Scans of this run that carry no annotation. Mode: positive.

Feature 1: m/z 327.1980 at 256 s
69.0414   10.3 / 106.0536   24.8 / 112.1120   68.8 / 160.9885   7.3 / 164.0667   5.6 / 184.0801   8.4 / 188.1291   100.0 / 200.0914   7.9 / 204.9799   46.5 / 204.9891   11.5 / 213.0902   5.5 / 268.1963   8.2 / 270.2069   6.2 / 309.2142   5.4

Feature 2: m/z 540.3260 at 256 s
247.1823   67.4 / 253.1648   51.2 / 255.1445   95.4 / 256.1613   46.5 / 270.0953   69.8 / 286.0526   38.4 / 287.0661   81.4 / 425.2823   39.5 / 426.2185   41.9 / 426.3076   80.3 / 433.2696   39.5 / 444.6576   51.2 / 460.0779   45.4 / 510.7896   100.0

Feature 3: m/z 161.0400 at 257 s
91.0543   12.3 / 105.0786   16.5 / 106.0633   21.2 / 106.0784   10.1 / 115.0560   24.9 / 116.0611   8.3 / 120.0456   100.0 / 121.0716   9.9 / 131.0467   8.3 / 132.0824   16.9 / 133.0775   22.8 / 134.0643   11.7 / 145.0605   8.3 / 146.0748   14.3

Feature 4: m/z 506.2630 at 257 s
134.0997   50.6 / 155.1172   75.3 / 187.0714   42.4 / 222.1160   51.8 / 226.1006   44.9 / 277.2917   100.0 / 311.1374   44.7 / 338.2130   54.1 / 378.2366   49.4 / 388.2575   42.4 / 398.2232   50.6 / 410.1922   48.2 / 456.2072   44.7 / 465.1657   47.1

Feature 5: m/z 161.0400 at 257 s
91.0545   48.3 / 105.0730   100.0 / 115.0607   95.0 / 117.0708   29.2 / 117.0760   38.3 / 120.0425   89.8 / 120.0509   32.2 / 131.0464   18.9 / 131.0549   27.8 / 132.0634   16.6 / 133.0723   35.2 / 133.0800   17.7 / 146.0711   18.3 / 146.1006   16.7

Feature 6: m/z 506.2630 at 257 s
120.0882   28.7 / 186.0959   28.0 / 227.0927   35.0 / 244.1634   44.1 / 247.0350   49.0 / 350.6668   30.1 / 378.2343   30.8 / 388.1015   28.7 / 392.1831   32.9 / 425.2195   35.0 / 435.2952   26.6 / 440.7111   100.0 / 447.1920   30.1 / 471.2296   25.9

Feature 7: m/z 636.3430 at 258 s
173.1311   63.3 / 296.1001   70.0 / 310.1933   83.4 / 350.0190   61.6 / 374.2084   100.0 / 396.1948   80.0 / 435.1712   86.7 / 491.1762   60.0 / 503.1823   96.7 / 511.2153   60.0 / 538.1743   63.3 / 538.2050   78.3 / 583.3164   61.6 / 619.3488   81.7

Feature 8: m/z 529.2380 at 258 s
97.0701   49.4 / 136.0954   68.5 / 184.0707   68.5 / 186.0931   60.7 / 192.1455   60.7 / 201.1148   51.5 / 283.1788   53.9 / 285.1685   58.4 / 319.0999   100.0 / 349.2598   53.9 / 367.0995   51.7 / 427.1622   77.5 / 470.3042   71.9 / 473.1674   56.1

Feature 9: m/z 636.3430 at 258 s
183.1538   14.1 / 354.1432   13.8 / 413.0669   19.0 / 414.1376   20.8 / 428.1276   18.2 / 453.2487   13.4 / 469.2784   16.0 / 511.2732   16.0 / 525.2411   20.1 / 589.6652   20.8 / 600.2789   15.6 / 619.1924   14.5 / 619.2186   13.8 / 636.3521   100.0

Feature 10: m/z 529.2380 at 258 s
86.1003   48.3 / 121.0934   51.6 / 139.1177   43.0 / 165.0810   41.9 / 167.1258   41.9 / 219.1624   45.1 / 225.1192   60.2 / 225.1678   47.3 / 291.1722   43.0 / 305.0913   49.4 / 311.1959   46.2 / 345.1935   41.9 / 431.2760   53.7 / 511.2262   100.0

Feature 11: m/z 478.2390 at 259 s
136.0628   100.0 / 137.0584   6.8 / 140.0000   6.9 / 248.1308   4.7 / 267.1317   4.8 / 278.0963   5.7 / 289.1810   5.8 / 299.2831   7.1 / 303.1302   5.2 / 363.1931   5.5 / 419.1501   6.4 / 425.2189   5.8 / 460.2672   6.8 / 461.3027   4.8

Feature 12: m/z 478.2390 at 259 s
136.0618   100.0 / 136.0704   25.4 / 137.0471   12.7 / 289.1857   10.2 / 307.1860   8.9 / 334.1721   15.6 / 381.2106   9.3 / 428.2311   10.5 / 442.2385   10.2 / 460.1677   10.7 / 460.2177   11.6 / 460.2578   26.8 / 461.2267   9.6 / 463.9590   23.8

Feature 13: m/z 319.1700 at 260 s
109.0392   15.8 / 112.1082   12.2 / 120.0863   8.3 / 137.0312   36.5 / 137.0385   42.8 / 155.0480   100.0 / 157.0788   9.2 / 171.0923   9.4 / 198.1002   13.3 / 237.1235   50.3 / 237.1389   9.1 / 238.1271   10.8 / 257.0997   11.6 / 319.1662   11.5

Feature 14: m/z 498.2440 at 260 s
236.1295   29.0 / 274.2180   50.6 / 275.2275   21.8 / 283.1764   25.5 / 292.2246   82.7 / 318.2052   100.0 / 319.2177   27.6 / 336.2126   70.9 / 336.2272   30.4 / 365.2197   22.5 / 435.2481   21.7 / 440.7067   23.4 / 453.2237   19.9 / 498.2391   49.8

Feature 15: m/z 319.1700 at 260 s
109.0432   27.3 / 120.0869   14.4 / 137.0360   95.1 / 137.0462   13.3 / 149.0253   18.1 / 150.0985   16.4 / 155.0404   37.0 / 155.0495   100.0 / 160.1215   13.3 / 213.1362   24.2 / 237.1176   16.9 / 237.1276   74.2 / 238.1369   17.3 / 302.1795   23.9

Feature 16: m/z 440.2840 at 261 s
169.1400   12.2 / 185.1695   21.9 / 197.1234   20.0 / 200.1335   14.9 / 213.1590   19.4 / 227.1781   17.8 / 233.1434   10.7 / 241.1913   100.0 / 293.1577   13.6 / 325.2018   10.0 / 422.2581   10.9 / 423.1700   12.0 / 423.1854   15.8 / 423.2440   16.1

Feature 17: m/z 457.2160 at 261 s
112.1136   65.7 / 133.0642   28.6 / 233.1099   29.9 / 240.2064   25.4 / 280.1680   28.6 / 334.1595   24.7 / 343.0918   29.9 / 348.2166   24.7 / 357.0811   30.6 / 376.1612   28.0 / 395.2547   33.8 / 413.0996   28.6 / 440.2320   36.4 / 457.2095   100.0

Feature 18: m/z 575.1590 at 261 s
97.0276   26.8 / 107.0478   100.0 / 108.0547   26.8 / 117.0748   31.4 / 131.0478   32.5 / 173.0617   46.4 / 215.0660   32.5 / 235.1095   48.5 / 237.0789   44.5 / 243.1939   32.5 / 312.1318   26.8 / 414.2225   47.3 / 423.1417   75.8 / 558.3126   26.0

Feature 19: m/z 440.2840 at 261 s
71.0508   8.1 / 153.0993   8.0 / 169.1416   11.3 / 200.1362   13.9 / 201.1366   9.0 / 213.1627   10.9 / 227.1813   16.3 / 241.1943   100.0 / 242.1954   15.1 / 252.1294   6.4 / 281.1232   9.2 / 335.0941   8.8 / 366.7344   6.4 / 378.2132   6.6

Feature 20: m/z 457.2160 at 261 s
112.1154   78.6 / 129.0712   65.7 / 130.0531   87.1 / 136.0610   65.7 / 159.0775   97.1 / 171.1017   71.4 / 186.1122   77.1 / 238.0603   74.2 / 253.9689   74.2 / 308.9813   100.0 / 311.1867   77.1 / 384.0600   61.4 / 395.2339   79.9 / 396.6850   70.0

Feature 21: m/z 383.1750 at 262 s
83.0892   51.5 / 136.0597   52.9 / 157.1022   52.9 / 193.1609   70.6 / 209.1187   57.3 / 211.1021   75.0 / 222.1636   63.2 / 237.1390   64.7 / 271.1481   60.3 / 300.1658   77.9 / 365.1495   64.7 / 365.1844   100.0 / 365.2039   66.1 / 365.2324   58.8

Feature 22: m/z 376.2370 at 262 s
70.0714   17.9 / 88.0429   85.2 / 189.1073   21.7 / 204.9764   23.4 / 294.1802   16.7 / 294.1942   24.7 / 295.1447   100.0 / 312.2538   41.9 / 313.2621   20.2 / 322.2378   35.1 / 340.2345   15.1 / 340.2518   21.4 / 358.2693   20.7 / 360.2012   17.9

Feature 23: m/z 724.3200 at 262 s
133.0685   6.3 / 385.0967   4.2 / 411.1193   2.3 / 478.2270   2.2 / 563.2868   2.4 / 564.7867   2.3 / 565.6663   2.7 / 613.6709   2.4 / 613.7130   2.8 / 643.0294   3.2 / 660.3425   15.7 / 661.3384   7.1 / 674.3167   4.9 / 724.3309   100.0

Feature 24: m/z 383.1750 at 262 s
119.0665   39.6 / 162.0599   52.5 / 164.1140   39.6 / 216.1177   57.4 / 219.1482   44.6 / 232.1373   48.5 / 291.1246   57.4 / 302.1173   57.2 / 305.2502   39.6 / 347.1930   39.6 / 349.1610   100.0 / 365.1822   42.6 / 365.2063   96.0 / 366.2256   44.6

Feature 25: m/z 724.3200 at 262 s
132.1115   5.7 / 133.0661   6.3 / 212.0912   5.6 / 436.2748   4.5 / 490.1709   5.2 / 521.6403   4.5 / 542.1503   5.5 / 562.2690   5.3 / 612.1611   10.2 / 660.3210   11.9 / 660.3484   14.4 / 661.3141   7.1 / 661.3401   5.5 / 724.3308   100.0

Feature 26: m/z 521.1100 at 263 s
131.0503   77.3 / 164.1186   36.6 / 173.0624   95.3 / 197.0616   58.8 / 215.0649   100.0 / 215.0751   44.9 / 243.0642   72.8 / 261.0747   77.8 / 270.2065   80.1 / 276.1498   35.1 / 305.1689   37.4 / 338.0868   74.0 / 376.2481   41.2 / 378.1493   53.4

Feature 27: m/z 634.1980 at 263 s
84.0452   52.7 / 107.0491   44.5 / 149.0637   24.6 / 168.0658   20.1 / 186.0865   27.6 / 279.0895   74.2 / 297.0945   26.9 / 297.1105   26.1 / 320.1135   49.6 / 338.1163   100.0 / 338.1259   43.0 / 338.1425   21.6 / 339.1254   29.2 / 409.8300   40.8

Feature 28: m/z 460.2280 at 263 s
108.0482   13.3 / 118.0874   17.3 / 122.0648   13.9 / 136.0620   100.0 / 137.0648   19.7 / 183.0787   18.2 / 225.1437   13.0 / 258.1266   18.2 / 289.1810   15.8 / 316.0988   23.9 / 354.6850   14.8 / 357.0182   23.3 / 442.2715   16.7 / 442.2994   29.1

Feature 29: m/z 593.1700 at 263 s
85.0279   18.4 / 107.0481   67.0 / 127.0505   21.5 / 131.0497   74.7 / 173.0617   100.0 / 215.0716   33.3 / 237.0755   18.2 / 257.0812   29.1 / 261.0715   32.9 / 303.0893   25.7 / 303.1442   32.5 / 345.1087   39.6 / 493.3310   19.5 / 584.6859   18.8

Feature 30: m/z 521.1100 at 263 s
117.0694   34.5 / 131.0485   41.4 / 152.0637   35.7 / 164.0205   37.0 / 185.1260   48.3 / 197.0635   71.5 / 215.0735   49.0 / 243.0651   72.1 / 257.0891   35.2 / 261.0771   100.0 / 262.0761   40.1 / 303.0830   55.2 / 374.2147   59.6 / 390.0842   37.0

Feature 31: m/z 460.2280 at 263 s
133.0571   10.4 / 136.0576   31.0 / 136.0653   100.0 / 174.0359   12.5 / 177.0823   10.6 / 217.1845   11.9 / 218.1184   9.9 / 235.1346   16.0 / 255.1502   17.3 / 289.1836   33.4 / 328.1273   15.8 / 417.2510   14.3 / 443.1443   9.7 / 460.2272   14.7

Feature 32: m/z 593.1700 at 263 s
107.0497   100.0 / 127.0398   41.9 / 131.0461   75.0 / 149.0624   46.0 / 173.0643   75.6 / 193.1357   41.2 / 215.0745   65.4 / 237.0739   44.1 / 336.1793   40.4 / 363.1307   40.4 / 460.1724   44.1 / 493.3249   47.0 / 493.3391   43.8 / 576.2878   92.3

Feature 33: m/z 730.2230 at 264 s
123.0672   0.9 / 202.2329   2.1 / 235.8230   0.9 / 351.0689   1.1 / 550.1677   0.8 / 581.1911   4.4 / 582.1918   0.9 / 582.2120   1.1 / 608.1929   7.4 / 619.1985   1.0 / 685.1282   1.4 / 706.3314   1.7 / 713.2944   1.1 / 730.2300   100.0

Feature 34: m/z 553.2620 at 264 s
198.1321   37.4 / 220.1401   56.6 / 236.0829   84.9 / 250.1699   100.0 / 277.1103   49.5 / 311.1509   47.5 / 325.1512   50.5 / 364.1635   59.6 / 366.2373   43.4 / 398.1789   40.4 / 420.2447   42.4 / 433.7272   43.4 / 454.2597   39.4 / 513.1412   39.4

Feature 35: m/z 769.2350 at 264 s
179.1546   4.4 / 223.1851   4.8 / 263.0446   4.4 / 367.1087   5.7 / 392.1291   4.8 / 498.7786   5.8 / 645.3584   4.7 / 693.8161   5.0 / 697.1185   5.8 / 701.7739   7.0 / 710.3556   11.0 / 725.5369   5.0 / 727.6224   5.1 / 769.2422   100.0

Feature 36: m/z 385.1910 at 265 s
122.0302   71.3 / 132.0613   87.4 / 135.0815   51.7 / 166.1171   52.9 / 217.0930   81.6 / 223.1490   51.7 / 227.0657   85.1 / 261.1305   58.6 / 303.1404   85.1 / 304.1185   100.0 / 345.1466   56.3 / 367.2301   80.5 / 368.2124   58.9 / 385.1916   52.3

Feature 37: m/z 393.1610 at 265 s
93.0688   28.8 / 124.0640   45.8 / 136.0379   21.6 / 147.0652   34.6 / 187.0895   29.4 / 278.2567   21.6 / 294.2530   36.6 / 337.1907   34.0 / 358.1961   21.6 / 358.2578   26.8 / 362.1037   21.6 / 375.1822   30.1 / 376.2663   52.9 / 376.2864   100.0

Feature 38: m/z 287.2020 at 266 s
95.0502   5.7 / 95.0909   4.8 / 105.0728   4.5 / 119.0811   6.4 / 136.9950   5.9 / 163.0572   4.8 / 175.0548   5.2 / 187.0900   9.2 / 187.1494   5.6 / 210.1874   100.0 / 215.1243   10.3 / 215.1382   4.6 / 246.1934   4.4 / 270.1886   4.8

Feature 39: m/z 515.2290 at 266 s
108.0492   53.3 / 207.0717   36.1 / 227.0669   100.0 / 228.0673   35.3 / 250.1116   44.7 / 293.1424   55.9 / 308.9779   37.8 / 410.0459   37.8 / 418.2790   38.7 / 439.2084   82.7 / 441.1830   55.9 / 457.1462   38.7 / 497.2529   85.1 / 498.2453   78.8

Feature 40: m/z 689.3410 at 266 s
213.1249   100.0 / 312.1601   20.5 / 330.1666   5.3 / 344.0844   4.2 / 418.1741   4.3 / 430.2356   4.6 / 465.8240   8.1 / 513.6182   4.4 / 521.2493   4.2 / 538.2794   4.2 / 548.2059   5.4 / 598.1803   5.0 / 612.0864   5.5 / 689.3381   7.9

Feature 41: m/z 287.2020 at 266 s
95.0866   8.6 / 123.1188   13.1 / 142.0775   7.8 / 143.0845   7.6 / 145.0679   8.6 / 149.1009   9.6 / 157.1045   12.5 / 185.2196   9.6 / 204.9759   8.0 / 210.1837   100.0 / 211.1842   8.0 / 211.1935   13.2 / 215.1276   37.0 / 228.0654   9.2

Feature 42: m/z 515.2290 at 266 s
203.0546   27.3 / 207.0713   28.1 / 231.1454   42.5 / 252.1116   38.7 / 368.1851   35.7 / 374.1799   53.2 / 399.1779   53.9 / 417.1908   42.5 / 439.2027   30.4 / 452.2118   27.3 / 456.2300   34.2 / 479.2326   55.4 / 497.2011   45.5 / 515.2222   100.0

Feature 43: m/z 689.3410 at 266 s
159.0804   4.8 / 184.0710   4.4 / 213.1256   100.0 / 214.1153   3.8 / 214.1274   9.5 / 312.1620   3.9 / 330.1567   5.1 / 330.1727   7.8 / 372.1891   3.9 / 460.2274   4.3 / 513.5754   9.2 / 577.8198   3.5 / 646.3053   7.4 / 667.7819   3.8

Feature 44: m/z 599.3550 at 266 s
139.1107   5.4 / 152.0641   8.2 / 252.1565   4.5 / 285.1984   5.4 / 300.1310   6.9 / 311.1791   100.0 / 311.1937   62.5 / 312.1901   23.6 / 314.1364   4.5 / 428.1989   4.9 / 487.2249   5.5 / 515.1989   6.0 / 528.2606   7.0 / 553.0081   5.3

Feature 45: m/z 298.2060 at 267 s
95.0867   8.7 / 95.0914   6.8 / 97.1067   3.0 / 109.9835   2.8 / 122.1000   4.3 / 140.1017   5.0 / 140.1094   21.1 / 158.1166   15.8 / 198.0429   3.0 / 216.1659   3.4 / 221.0314   3.0 / 240.1988   100.0 / 241.1956   4.3 / 251.0696   3.2

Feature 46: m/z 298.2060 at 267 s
95.0867   27.7 / 97.1090   8.6 / 105.0677   6.3 / 112.1148   8.4 / 132.0822   6.3 / 140.1077   11.3 / 140.1207   6.5 / 158.1157   34.3 / 167.9797   7.6 / 171.0778   9.2 / 240.1940   100.0 / 240.2075   51.7 / 241.1914   7.4 / 241.2089   12.5

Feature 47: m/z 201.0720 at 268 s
84.9398   18.5 / 91.0556   21.8 / 107.0616   20.2 / 115.0605   42.0 / 119.0494   26.4 / 131.0459   100.0 / 131.0545   30.4 / 142.9080   19.0 / 143.0736   22.4 / 171.0877   25.5 / 172.1110   18.5 / 174.1295   70.0 / 186.0952   31.3 / 199.0882   62.7

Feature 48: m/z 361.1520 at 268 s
105.0683   60.0 / 128.0689   73.4 / 179.0373   61.7 / 188.0623   66.7 / 199.1781   63.4 / 242.1417   76.7 / 255.1120   81.7 / 262.1407   83.4 / 262.1519   100.0 / 279.2195   71.7 / 280.1463   76.7 / 284.1113   68.3 / 344.1444   75.0 / 344.1786   73.4

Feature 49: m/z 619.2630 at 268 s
109.0327   94.5 / 140.0749   61.8 / 226.1216   83.7 / 238.0805   60.0 / 249.1241   83.7 / 280.0369   61.8 / 286.0986   63.6 / 309.1662   69.1 / 336.6757   100.0 / 350.1026   60.0 / 423.0507   60.0 / 427.2133   60.0 / 438.1042   92.7 / 502.2571   69.1

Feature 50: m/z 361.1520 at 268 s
109.1012   62.5 / 136.0660   46.9 / 153.0711   46.9 / 209.1236   54.2 / 216.0542   47.9 / 218.1593   47.9 / 227.1116   77.4 / 243.1182   51.1 / 254.0675   83.3 / 280.1537   59.4 / 303.1212   54.2 / 312.1692   58.3 / 326.2446   100.0 / 330.1095   73.0

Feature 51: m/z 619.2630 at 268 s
152.0627   100.0 / 306.1306   47.5 / 360.1998   69.5 / 377.8748   43.9 / 436.2845   92.7 / 465.2466   68.2 / 481.0635   50.0 / 481.1302   43.9 / 513.2415   51.2 / 513.7201   75.6 / 560.2675   41.5 / 571.8423   58.5 / 602.2298   43.9 / 604.6385   45.1

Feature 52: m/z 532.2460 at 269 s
120.0822   34.4 / 136.0637   40.5 / 184.0813   47.4 / 185.1702   43.6 / 247.0961   39.0 / 253.1401   52.7 / 274.1575   61.9 / 382.1971   39.8 / 384.1750   34.4 / 411.2011   45.9 / 435.2168   47.4 / 489.2463   35.9 / 514.2595   46.6 / 532.2405   100.0

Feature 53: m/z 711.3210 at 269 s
170.0391   9.7 / 202.1471   10.8 / 303.1782   11.3 / 340.0081   13.5 / 509.1826   9.2 / 538.1870   15.9 / 539.6624   8.9 / 596.3070   17.2 / 597.3047   10.2 / 614.2867   17.8 / 632.3420   8.9 / 657.7180   9.4 / 695.3339   12.9 / 711.3148   100.0

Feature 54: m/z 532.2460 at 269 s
70.0677   57.0 / 93.0361   39.2 / 127.0755   46.8 / 177.0624   44.3 / 213.1180   100.0 / 238.1187   51.9 / 275.1778   48.1 / 334.0948   41.8 / 341.1312   55.7 / 352.2622   48.1 / 384.1851   49.4 / 387.1909   51.9 / 435.2246   94.9 / 506.9268   50.6

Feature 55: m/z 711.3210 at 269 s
207.0719   71.6 / 306.1588   43.2 / 383.2031   48.1 / 431.1714   43.2 / 478.1931   55.5 / 481.5544   61.7 / 501.7154   50.6 / 512.6951   83.9 / 571.7036   63.0 / 630.2870   83.9 / 693.5040   58.0 / 693.9861   45.7 / 694.2624   100.0 / 701.6974   72.9

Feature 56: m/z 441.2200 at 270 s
116.0703   34.9 / 116.0822   33.3 / 130.0565   37.2 / 136.0738   35.6 / 184.0691   45.2 / 213.1653   100.0 / 215.0920   32.5 / 240.1935   34.9 / 240.2047   64.9 / 278.0982   33.3 / 309.1847   49.9 / 355.1849   31.3 / 363.2747   35.6 / 424.2130   34.1

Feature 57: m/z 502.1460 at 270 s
136.0597   8.9 / 153.0558   9.8 / 208.1061   8.9 / 353.1212   100.0 / 354.1216   9.8 / 354.1629   9.8 / 380.1358   70.8 / 381.1632   11.4 / 395.1223   11.9 / 412.1155   11.4 / 442.2285   9.8 / 447.1719   20.2 / 448.2650   11.2 / 461.1323   13.9

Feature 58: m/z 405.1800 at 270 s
154.0579   80.2 / 158.1175   53.5 / 184.1438   66.2 / 217.0821   50.7 / 220.1217   66.2 / 247.1028   69.0 / 248.9707   60.5 / 278.1560   54.9 / 282.1160   100.0 / 314.1789   52.1 / 369.2267   61.9 / 387.1992   68.8 / 388.2243   77.4 / 388.2473   52.1

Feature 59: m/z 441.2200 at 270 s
104.1165   38.4 / 126.1328   43.8 / 136.0734   67.0 / 137.0698   78.7 / 184.0758   60.8 / 240.1958   100.0 / 240.2075   52.6 / 253.2331   63.9 / 268.1014   46.5 / 308.0728   46.5 / 342.2281   41.1 / 355.2081   86.7 / 424.1143   87.6 / 424.2488   94.7

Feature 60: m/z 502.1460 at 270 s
130.0468   6.5 / 144.1062   6.4 / 161.0970   10.6 / 179.0562   7.8 / 301.1235   6.5 / 340.2233   5.9 / 343.2686   9.6 / 353.1240   100.0 / 380.1275   22.3 / 380.1466   32.1 / 381.1314   12.4 / 440.2330   7.2 / 459.2646   5.8 / 475.1603   8.9

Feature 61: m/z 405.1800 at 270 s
93.0743   37.8 / 131.0935   45.9 / 166.0921   100.0 / 177.1238   36.7 / 210.1240   38.8 / 226.1738   34.7 / 229.0979   34.7 / 276.1544   60.2 / 303.1392   36.7 / 305.1794   64.3 / 322.0967   44.9 / 359.1924   44.9 / 387.1828   83.7 / 405.1783   98.0

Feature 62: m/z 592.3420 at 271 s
87.0434   34.4 / 89.0587   74.8 / 121.1078   59.1 / 131.0715   37.1 / 133.0833   96.2 / 134.0908   100.0 / 244.1663   40.6 / 249.1473   68.0 / 311.1783   41.5 / 325.3013   38.0 / 334.2245   37.1 / 402.1808   40.6 / 557.2140   50.3 / 558.2235   51.2

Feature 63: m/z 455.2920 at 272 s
86.0939   11.6 / 86.1008   33.7 / 107.0495   12.2 / 116.0714   26.5 / 199.1799   100.0 / 200.1830   10.7 / 227.1733   54.3 / 227.1892   16.7 / 228.1828   22.9 / 229.1577   14.9 / 297.0868   15.6 / 298.0977   13.0 / 340.2644   9.1 / 455.2942   8.3

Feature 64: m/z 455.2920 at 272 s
86.0988   20.9 / 116.0711   26.0 / 145.0642   4.2 / 199.1822   100.0 / 200.1816   5.9 / 227.1753   80.2 / 228.1754   5.5 / 228.1898   3.9 / 229.1562   20.6 / 262.1471   4.3 / 374.0519   3.7 / 419.2182   5.0 / 438.2371   7.8 / 439.2473   3.8

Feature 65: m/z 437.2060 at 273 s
97.0285   23.4 / 171.0814   25.5 / 261.1606   37.4 / 266.0700   18.3 / 290.2311   36.1 / 325.2682   20.4 / 326.1409   24.6 / 327.1638   17.0 / 353.0301   29.7 / 367.1560   22.9 / 401.2077   17.0 / 419.2151   17.7 / 419.2308   27.6 / 437.2089   100.0

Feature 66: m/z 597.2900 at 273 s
120.0665   98.8 / 191.1120   51.2 / 215.1445   39.8 / 219.0669   100.0 / 272.0695   37.5 / 317.1870   69.3 / 339.1411   71.6 / 399.1894   55.7 / 404.2056   39.8 / 435.2778   46.6 / 454.2081   50.0 / 541.3074   38.6 / 572.7723   65.9 / 580.2796   69.3

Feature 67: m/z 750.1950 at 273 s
148.0527   5.5 / 156.1059   4.7 / 341.1350   3.6 / 387.1671   5.6 / 478.3021   4.5 / 491.1726   3.7 / 614.1118   8.0 / 628.1752   6.6 / 632.1290   3.7 / 660.2195   4.4 / 715.2808   3.8 / 732.4218   4.6 / 733.3148   4.4 / 750.1982   100.0

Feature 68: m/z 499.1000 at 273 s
115.0964   99.9 / 143.0855   74.4 / 144.1029   61.1 / 195.1198   100.0 / 227.1761   57.8 / 276.1620   46.7 / 299.1978   45.0 / 351.1401   48.9 / 365.1926   44.5 / 369.8135   41.1 / 385.1638   96.7 / 416.2169   72.2 / 463.3398   47.8 / 481.2319   41.1

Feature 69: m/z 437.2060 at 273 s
140.0675   34.0 / 187.0890   30.2 / 211.0664   36.8 / 226.1199   34.9 / 236.1195   39.6 / 240.1907   34.0 / 257.0588   86.8 / 289.1511   31.1 / 304.2023   53.7 / 342.1047   36.8 / 342.1297   50.9 / 372.2602   100.0 / 392.1616   49.0 / 396.1840   35.8

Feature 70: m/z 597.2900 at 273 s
114.0983   80.9 / 133.0518   52.4 / 176.0775   50.8 / 177.0741   100.0 / 211.0702   80.9 / 230.1745   50.8 / 297.1140   60.3 / 353.2585   54.0 / 358.0237   73.0 / 460.2712   65.1 / 520.2231   98.4 / 537.7273   96.8 / 552.2455   65.1 / 580.2098   61.9

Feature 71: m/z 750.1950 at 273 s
313.0715   3.1 / 352.2090   5.4 / 366.2378   3.3 / 395.2110   2.9 / 414.7553   3.9 / 478.0925   3.8 / 534.3007   3.2 / 539.1470   6.7 / 601.1634   3.6 / 627.7049   5.1 / 628.1887   2.8 / 657.2754   4.5 / 691.3218   2.9 / 750.2058   100.0

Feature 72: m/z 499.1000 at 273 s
87.1076   70.0 / 112.1069   63.3 / 129.1113   61.6 / 132.0468   60.0 / 169.0785   76.6 / 193.1372   85.0 / 199.1410   76.6 / 200.0775   68.3 / 230.1538   71.7 / 295.1408   61.6 / 380.2762   100.0 / 417.1825   86.4 / 481.1732   73.3 / 482.2151   61.6

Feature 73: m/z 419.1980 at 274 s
121.1051   7.6 / 136.0719   4.8 / 158.1143   4.3 / 196.1133   4.3 / 211.1263   4.4 / 237.2116   5.8 / 244.1210   7.1 / 281.0963   5.4 / 293.2702   5.4 / 305.1575   100.0 / 355.2052   6.9 / 389.2184   7.3 / 389.2348   8.0 / 402.2388   4.3

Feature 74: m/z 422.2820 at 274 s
74.0624   45.6 / 109.0384   63.3 / 120.0762   44.4 / 126.1290   64.5 / 137.0417   47.8 / 186.0490   48.9 / 213.1262   76.7 / 224.1959   51.1 / 240.1867   84.4 / 272.2424   100.0 / 341.1207   51.1 / 362.2880   44.7 / 386.2786   48.9 / 405.2236   65.6

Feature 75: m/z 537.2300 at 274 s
84.0550   44.9 / 102.0553   47.7 / 136.0672   100.0 / 204.1403   39.3 / 216.1044   36.5 / 330.1575   51.4 / 370.1335   54.2 / 412.2682   44.9 / 414.0545   42.1 / 457.2512   52.3 / 468.2164   43.9 / 477.2421   42.1 / 505.9928   39.3 / 519.2199   46.8

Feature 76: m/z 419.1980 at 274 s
140.0472   3.5 / 176.1565   3.1 / 221.1394   4.6 / 231.1003   3.1 / 257.1623   4.5 / 274.9944   2.9 / 305.1594   100.0 / 306.1560   8.3 / 306.1699   3.4 / 331.0683   2.9 / 373.2104   4.3 / 379.1882   3.3 / 389.2146   11.7 / 389.2372   6.5

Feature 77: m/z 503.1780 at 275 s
112.1182   7.7 / 157.0920   11.1 / 281.1515   13.6 / 326.8596   10.6 / 349.2488   8.2 / 354.1522   100.0 / 355.1614   13.4 / 355.1752   21.9 / 381.1685   37.3 / 382.1609   10.5 / 382.1760   12.7 / 459.2139   7.7 / 485.7687   8.9 / 503.1724   16.2

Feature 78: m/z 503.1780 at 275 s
159.0474   6.8 / 210.1120   5.9 / 222.1547   8.9 / 264.1781   5.2 / 354.1565   100.0 / 355.1628   5.0 / 370.1569   6.1 / 370.6546   5.1 / 372.1818   9.9 / 376.6627   11.5 / 381.1617   64.3 / 382.1712   12.6 / 386.6680   7.2 / 486.2510   6.4

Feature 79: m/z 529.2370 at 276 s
133.0630   44.1 / 188.1106   37.3 / 237.1610   70.3 / 270.1202   35.6 / 288.1436   100.0 / 349.1479   35.2 / 351.2174   65.7 / 362.1778   62.7 / 408.1856   37.3 / 433.6920   73.7 / 455.2475   49.2 / 463.2702   36.5 / 494.2936   44.1 / 511.2535   51.7

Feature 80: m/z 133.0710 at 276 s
65.0359   14.4 / 77.0373   22.5 / 77.0429   9.8 / 79.0516   14.6 / 91.0567   52.4 / 103.0567   21.2 / 105.0683   37.6 / 105.0754   11.7 / 115.0539   91.1 / 115.0611   31.3 / 116.0592   15.5 / 117.0710   100.0 / 118.0738   13.6 / 129.0641   8.3

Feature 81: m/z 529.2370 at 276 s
120.0823   60.6 / 159.0748   100.0 / 243.1308   73.3 / 294.1722   52.1 / 340.1933   69.0 / 349.1998   53.5 / 353.1794   80.3 / 381.1654   73.3 / 395.2124   81.7 / 422.1602   66.2 / 422.2346   88.8 / 511.2671   77.5 / 512.2160   60.6 / 512.3401   62.0

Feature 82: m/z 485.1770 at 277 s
107.0945   48.5 / 112.1132   72.7 / 120.0816   39.4 / 138.0318   33.3 / 158.0920   56.5 / 203.0445   100.0 / 207.0630   43.4 / 290.1779   39.4 / 385.2146   37.4 / 391.1233   39.4 / 407.0849   36.4 / 413.2604   35.3 / 428.1924   45.4 / 449.3151   60.6

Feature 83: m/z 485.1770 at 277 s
113.0431   100.0 / 265.1098   53.4 / 267.2174   52.3 / 303.1971   57.9 / 352.2160   50.0 / 360.2483   50.0 / 365.0571   53.4 / 369.2036   51.1 / 369.2538   54.6 / 376.2042   64.8 / 425.1544   62.5 / 425.2781   89.7 / 467.3247   51.1 / 468.2257   87.5

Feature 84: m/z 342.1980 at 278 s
74.0234   13.8 / 83.0851   7.3 / 112.1110   7.4 / 123.1180   6.4 / 125.0958   7.2 / 156.1034   100.0 / 157.1091   8.5 / 196.1357   24.8 / 214.1404   5.8 / 260.1341   11.1 / 269.1359   5.1 / 280.2289   9.9 / 297.2474   7.1 / 297.2581   6.3

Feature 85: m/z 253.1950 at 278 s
71.0651   5.2 / 83.0859   7.9 / 91.0567   4.7 / 108.0872   4.8 / 112.1131   100.0 / 112.1206   18.7 / 116.0666   3.7 / 124.9796   5.9 / 137.9820   5.4 / 142.1238   54.9 / 143.1264   6.5 / 154.0524   7.7 / 207.0931   3.9 / 210.1218   11.4

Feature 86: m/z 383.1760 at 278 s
100.1072   32.1 / 112.1173   24.1 / 186.1272   22.8 / 211.1164   28.1 / 230.0597   55.5 / 279.1230   32.1 / 286.1666   82.4 / 297.0784   30.8 / 301.1299   25.4 / 324.1574   25.4 / 329.1360   30.1 / 365.1812   42.2 / 365.1962   100.0 / 383.1724   25.7

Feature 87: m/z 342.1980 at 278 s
74.0232   11.4 / 74.0313   7.8 / 83.0886   6.5 / 123.1160   4.8 / 125.0950   4.4 / 156.1035   100.0 / 169.1160   5.1 / 171.1035   15.2 / 196.1337   21.7 / 214.1423   7.3 / 242.1408   5.8 / 280.2280   5.7 / 296.2218   7.9 / 297.2552   6.7

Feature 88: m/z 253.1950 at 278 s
67.0592   4.2 / 83.0894   5.2 / 100.1174   7.7 / 103.0573   7.4 / 107.0843   5.5 / 112.1125   100.0 / 125.0783   4.4 / 142.1264   61.9 / 142.1522   5.6 / 143.1257   6.0 / 153.0611   5.1 / 171.1475   5.1 / 184.0755   10.1 / 235.1601   4.8

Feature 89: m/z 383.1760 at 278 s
112.1185   40.9 / 114.0880   32.9 / 139.1025   42.3 / 147.0828   35.6 / 156.8981   38.9 / 180.1032   62.4 / 195.0699   45.6 / 195.0939   47.2 / 235.1805   30.9 / 244.1556   38.2 / 266.0374   35.6 / 286.2088   37.6 / 365.2085   100.0 / 383.1765   49.7

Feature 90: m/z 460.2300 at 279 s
133.0890   33.5 / 136.0617   100.0 / 145.0660   15.8 / 199.1542   27.1 / 233.1640   19.7 / 334.1887   18.1 / 359.1241   20.7 / 362.1682   16.8 / 390.2787   16.5 / 397.2302   17.4 / 405.2685   15.8 / 419.9834   23.6 / 442.2991   17.4 / 443.2914   42.0

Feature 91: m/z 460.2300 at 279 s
120.0790   9.8 / 133.0926   22.3 / 136.0644   100.0 / 137.0525   22.2 / 159.0885   9.8 / 168.1181   9.6 / 171.1058   12.2 / 181.1207   10.6 / 215.1384   25.4 / 362.6661   10.0 / 402.2636   10.6 / 434.1764   11.0 / 438.2756   20.1 / 460.2245   28.1

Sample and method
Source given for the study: cover crops
Study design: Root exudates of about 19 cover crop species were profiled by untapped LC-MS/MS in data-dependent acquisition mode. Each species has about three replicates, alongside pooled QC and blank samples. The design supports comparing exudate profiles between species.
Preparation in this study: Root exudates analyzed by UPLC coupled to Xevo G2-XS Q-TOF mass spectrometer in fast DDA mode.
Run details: material: root exudate
Title: CoverCrop RootExudates LCMS/MS DDA
